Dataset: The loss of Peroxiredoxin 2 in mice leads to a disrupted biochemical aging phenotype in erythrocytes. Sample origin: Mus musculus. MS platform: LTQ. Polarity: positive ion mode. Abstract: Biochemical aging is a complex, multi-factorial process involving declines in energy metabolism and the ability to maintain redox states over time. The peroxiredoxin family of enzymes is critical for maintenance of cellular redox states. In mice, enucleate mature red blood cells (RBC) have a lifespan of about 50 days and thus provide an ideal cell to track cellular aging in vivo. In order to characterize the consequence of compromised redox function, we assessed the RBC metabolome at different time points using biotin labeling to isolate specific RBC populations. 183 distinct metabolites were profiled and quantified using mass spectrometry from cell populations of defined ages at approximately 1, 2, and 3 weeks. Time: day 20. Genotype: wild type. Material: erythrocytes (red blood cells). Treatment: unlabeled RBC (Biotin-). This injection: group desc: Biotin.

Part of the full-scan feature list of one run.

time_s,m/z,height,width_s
31,146.2,4.0e5,6
32,150.9,1.6e5,4
32,105.0,1.0e5,4
34,133.0,7.5e4,4
34,147.2,2.4e5,3
37,378.8,9.0e4,4
37,530.6,1.2e5,4
38,462.7,1.6e5,4
38,446.8,8.7e4,4
38,598.6,8.3e4,4
38,326.7,3.4e5,3
38,342.7,2.5e5,3
38,274.9,2.3e5,3
38,152.9,2.2e5,3
38,478.7,1.9e5,3
38,159.0,1.8e5,5
38,546.6,1.4e5,4
38,358.8,1.1e5,3
38,766.5,9.3e4,3
38,782.5,8.2e4,2
38,750.5,7.6e4,3
38,189.2,1.3e6,3
38,107.0,8.3e5,4
38,190.8,7.2e5,3
38,123.0,5.0e5,3
38,258.9,3.5e5,3
38,168.8,3.2e5,4
38,242.9,2.9e5,4
38,310.8,2.0e5,4
38,227.0,2.0e5,4
38,410.7,1.9e5,3
38,630.5,1.8e5,3
38,494.6,1.8e5,3
38,207.0,1.8e5,3
38,562.6,1.7e5,3
38,698.5,1.4e5,3
38,426.7,1.2e5,3
38,614.6,1.2e5,3
38,646.5,1.1e5,3
38,294.9,1.0e5,4
38,714.5,1.0e5,2
38,578.6,9.7e4,3
38,682.5,9.4e4,4
38,125.0,8.8e4,3
38,648.5,6.9e4,2
39,236.1,1.2e5,1
39,417.3,9.5e4,5
39,104.1,4.2e6,1
39,175.0,8.0e5,3
39,198.1,1.2e5,1
39,134.1,3.4e5,2
39,133.2,1.2e5,2
39,185.0,9.6e4,1
39,164.1,8.3e4,1
40,147.1,1.6e6,2
40,126.1,8.2e4,2
40,210.1,3.7e5,2
40,226.1,2.8e5,2
40,120.1,1.1e5,2
40,99.2,8.8e4,3
40,184.1,7.2e4,2
41,258.1,1.6e5,2
41,261.0,1.0e5,3
41,397.0,9.5e4,3
41,396.1,8.8e4,28
41,285.9,1.1e6,3
41,162.1,8.4e5,1
41,205.1,6.0e5,3
41,148.1,2.7e5,3
41,204.2,1.2e5,3
41,472.7,7.2e4,2
41,170.1,4.6e5,3
41,357.0,3.2e5,2
41,202.0,1.7e5,3
41,339.1,1.6e5,2
41,152.1,1.5e5,3
41,356.1,1.4e5,2
41,374.8,1.1e5,2
41,201.3,9.0e4,2
41,193.2,7.2e4,2
42,118.1,8.3e5,2
42,176.1,2.0e5,2
42,187.9,7.8e4,3
43,146.1,4.6e5,2
44,132.1,3.6e5,2
45,116.1,3.7e5,2
45,162.1,7.1e4,2
47,230.1,1.3e6,3
47,457.1,2.5e5,4
47,459.1,2.0e5,3
54,160.1,1.3e6,2
61,118.1,1.3e5,2
63,204.1,4.8e6,2
65,338.8,2.7e5,2
66,170.1,8.2e6,2
66,348.1,7.4e5,2
68,153.1,3.0e7,2
68,304.7,6.9e5,2
68,338.0,3.5e5,2
68,304.0,1.4e5,3
68,546.9,7.5e4,2
68,151.2,1.5e5,2
68,150.1,4.8e5,2
68,169.1,9.7e4,3
70,308.1,1.1e7,1
70,614.8,8.7e5,1
70,922.8,8.1e4,2
70,123.1,1.7e6,1
70,292.2,7.5e4,2
71,137.0,3.1e5,2
74,664.0,7.6e5,2
75,262.1,2.5e5,2
76,202.2,3.6e5,1
78,129.1,9.1e4,3
78,124.1,1.2e6,3
78,107.1,6.4e5,2
78,138.9,3.2e5,2
78,290.1,8.4e4,2
79,130.1,1.6e5,2
79,147.1,8.6e4,2
81,307.2,1.4e7,2
81,186.1,8.2e6,2
81,613.1,5.4e6,2
81,185.2,3.8e5,2
81,370.9,1.2e5,2
81,704.9,7.1e4,1
81,182.1,8.8e4,2
85,218.1,4.8e5,1
87,132.1,1.9e5,2
90,138.2,9.8e4,2
90,135.1,3.2e7,2
90,268.9,7.7e5,2
90,268.3,2.5e5,2
90,528.8,1.3e5,2
91,132.2,3.6e5,2
93,126.1,1.1e5,2
97,169.1,1.2e5,3
97,152.1,9.3e4,6
99,182.1,8.0e4,2
100,100.2,8.8e4,2
100,168.1,8.7e4,11
111,174.1,1.7e7,2
111,173.3,1.3e6,2
111,347.0,6.2e5,2
111,195.9,1.2e5,42
111,567.9,6.9e4,2
112,172.3,1.3e5,2
112,345.9,7.9e4,2
112,247.1,1.0e5,2
113,166.1,2.3e5,2
119,226.0,1.3e5,2
119,212.0,1.3e5,9
119,195.1,7.5e4,20
122,220.1,1.7e5,2
133,210.1,1.5e7,2
133,419.0,1.1e6,2
133,418.2,2.9e5,2
135,298.1,1.2e5,2
136,316.2,8.2e4,2
136,270.0,1.4e5,3
137,130.2,7.5e5,8
138,240.1,7.4e4,5
149,114.1,2.6e5,2
150,314.1,1.2e5,2
155,197.0,1.3e5,2
156,261.1,8.2e4,2
156,169.1,5.5e5,2
156,170.1,1.3e5,2
156,191.1,1.2e5,2
156,168.1,9.4e4,2
157,390.9,3.9e5,2
157,385.5,1.9e5,2
158,185.1,9.5e6,2
158,368.8,2.0e6,2
158,201.9,1.9e6,2
158,368.0,5.5e5,2
158,207.1,5.5e5,2
158,390.2,1.6e5,2
158,605.9,9.1e4,2
158,457.1,8.1e4,2
158,201.2,2.0e5,3
159,394.4,8.9e4,6
162,358.1,1.4e5,2
164,593.7,2.7e5,2
164,595.9,1.0e5,2
165,200.0,4.4e7,2
165,202.0,1.3e7,2
165,398.7,6.3e5,2
165,400.8,4.4e5,2
165,398.1,7.6e4,3
171,388.2,8.3e4,2
171,402.2,1.1e5,2
177,244.0,9.6e6,2
177,246.0,8.9e6,2
177,490.6,8.7e4,2
178,488.6,1.3e5,2
178,486.6,7.5e4,2
179,197.1,9.9e4,2
179,432.2,7.1e4,2
180,446.2,7.2e4,2
185,124.1,7.2e4,32
186,299.1,7.8e5,2
190,234.0,6.8e6,2
190,454.9,6.0e5,2
190,239.1,5.0e5,2
190,449.1,2.1e5,2
190,275.9,7.3e4,2
191,217.1,2.1e6,2
191,449.7,1.7e5,2
195,442.0,8.3e4,2
196,327.1,3.0e5,2
204,151.1,9.5e5,2
204,173.0,8.4e4,21
213,204.1,6.0e5,2
213,182.2,1.7e6,2
213,360.7,1.4e5,2
213,417.2,1.0e5,4
213,383.9,9.4e4,2
213,378.7,9.3e4,2
213,580.0,8.3e4,2
213,359.6,7.8e4,2
213,315.0,7.7e4,2
213,425.2,7.0e4,2
213,197.9,1.7e7,2
213,181.2,6.1e6,2
213,203.1,1.9e6,2
213,180.2,8.0e5,2
213,135.1,7.7e5,3
213,136.2,1.7e5,4
213,382.9,1.4e5,2
213,179.2,1.1e5,2
213,579.0,9.6e4,2
213,423.2,8.3e4,2
213,240.0,8.0e4,3
213,446.9,7.6e4,3
214,202.1,2.4e5,2
214,445.9,1.5e5,3
219,173.0,1.0e5,92
226,315.9,1.4e5,2
227,150.1,1.5e5,5
235,361.1,1.2e5,2
235,206.1,8.2e4,2
236,288.2,1.8e6,2
244,394.5,8.5e4,5
251,211.9,1.6e6,2
251,213.0,4.2e5,2
251,195.2,3.1e5,2
251,195.9,1.6e5,13
251,217.1,1.3e5,2
251,254.0,7.8e4,2
253,278.2,1.1e7,2
256,666.2,1.6e5,2
272,394.4,1.3e5,2
274,227.0,3.1e5,2
274,225.4,1.7e5,2
275,226.0,8.8e5,2
275,209.1,1.6e5,2
275,231.1,1.1e5,2
275,268.0,8.5e4,2
275,316.3,2.9e5,2
276,390.0,2.0e5,2
276,389.0,1.5e5,2
276,388.0,7.6e4,2
276,514.1,7.0e5,2
277,331.0,2.4e5,2
277,332.0,1.4e5,2
277,314.1,1.1e5,2
277,333.0,9.5e4,2
277,330.1,7.6e4,2
277,336.2,7.2e4,2
278,268.2,7.1e4,3
279,615.2,3.4e5,2
281,223.0,3.4e5,2
283,440.1,7.4e4,3
284,585.4,1.0e5,2
284,595.1,1.2e5,2
284,594.2,8.4e4,3
284,749.1,8.6e4,2
284,484.2,8.0e4,2
284,394.5,7.7e4,7
285,611.8,1.4e5,2
285,603.9,1.1e5,2
285,620.6,2.5e5,2
285,611.6,1.2e5,2
285,612.6,1.2e5,2
285,617.1,7.0e4,2
286,629.4,2.3e5,2
286,630.4,1.5e5,2
286,782.2,1.1e5,2
286,625.9,7.2e4,2
286,638.2,3.2e5,2
286,793.2,1.1e5,2
286,634.8,7.7e4,2
286,528.3,7.5e4,2
287,647.1,3.7e5,2
287,643.5,1.1e5,2
287,804.3,1.1e5,1
287,652.1,7.7e4,1
287,542.8,7.5e4,3
287,655.8,2.7e5,2
287,656.9,2.0e5,2
287,649.1,1.4e5,2
287,816.3,9.1e4,2
287,550.3,8.8e4,2
287,171.2,8.4e4,3
287,549.6,8.1e4,2
287,664.6,3.0e5,2
287,665.6,2.3e5,2
287,565.0,1.7e5,2
287,556.9,1.6e5,2
287,557.7,1.3e5,2
287,661.1,1.1e5,1
287,558.6,9.2e4,2
287,158.2,8.5e4,2
287,826.1,7.0e4,2
288,673.5,3.0e5,1
288,572.4,2.3e5,2
288,564.3,1.6e5,2
288,678.7,1.3e5,2
288,837.3,1.1e5,1
288,670.0,1.0e5,1
288,668.5,8.6e4,2
288,561.6,7.4e4,2
288,663.0,7.1e4,2
288,579.0,3.1e5,2
288,682.4,2.8e5,2
288,579.7,2.5e5,2
288,571.6,1.8e5,2
288,684.2,1.8e5,2
288,576.3,1.3e5,2
288,859.5,1.2e5,2
288,244.2,9.9e4,2
288,687.6,8.8e4,3
288,848.2,8.8e4,2
288,689.6,7.9e4,2
288,570.5,7.2e4,2
289,586.2,3.6e5,2
289,691.1,3.5e5,2
289,699.9,2.9e5,2
289,701.8,2.1e5,2
289,693.0,1.8e5,2
289,870.3,1.7e5,2
289,256.0,1.6e5,3
289,705.2,1.4e5,3
289,582.0,8.3e4,2
289,699.2,8.2e4,3
289,686.2,7.5e4,2
289,588.7,7.0e4,2
289,616.2,1.2e6,2
289,594.5,2.9e5,2
289,593.7,2.8e5,2
289,709.5,2.4e5,2
289,719.6,2.0e5,1
289,708.5,1.5e5,2
289,714.0,1.4e5,2
289,695.0,1.0e5,1
289,614.3,9.2e4,3
289,881.2,8.1e4,2
289,703.7,8.0e4,2
289,592.3,7.1e4,1
289,608.3,5.2e5,2
289,726.3,3.4e5,2
289,601.8,3.2e5,2
289,601.1,3.1e5,3
289,717.4,2.8e5,2
289,610.1,2.0e5,1
289,735.7,1.3e5,3
289,722.7,1.3e5,2
289,598.1,1.3e5,2
289,448.1,1.1e5,2
289,719.0,1.0e5,2
289,892.3,9.0e4,1
289,914.6,8.9e4,2
289,724.7,7.0e4,2
290,744.0,3.6e5,2
290,615.6,3.3e5,2
290,735.1,2.5e5,1
290,737.1,1.7e5,2
290,752.9,1.5e5,3
290,613.0,1.4e5,1
290,605.9,9.5e4,1
290,740.3,9.2e4,2
290,607.1,7.3e4,2
290,630.4,4.7e5,1
290,637.6,3.1e5,2
290,624.1,2.3e5,2
290,753.7,1.7e5,2
290,620.2,1.4e5,2
290,627.5,1.2e5,2
290,632.5,1.1e5,2
290,628.1,9.5e4,3
290,642.0,8.7e4,2
290,749.2,8.3e4,2
290,228.2,8.3e4,2
291,638.5,3.4e5,1
291,645.1,2.6e5,2
291,761.5,2.3e5,2
291,645.9,2.0e5,2
291,631.9,1.6e5,3
291,771.2,1.6e5,3
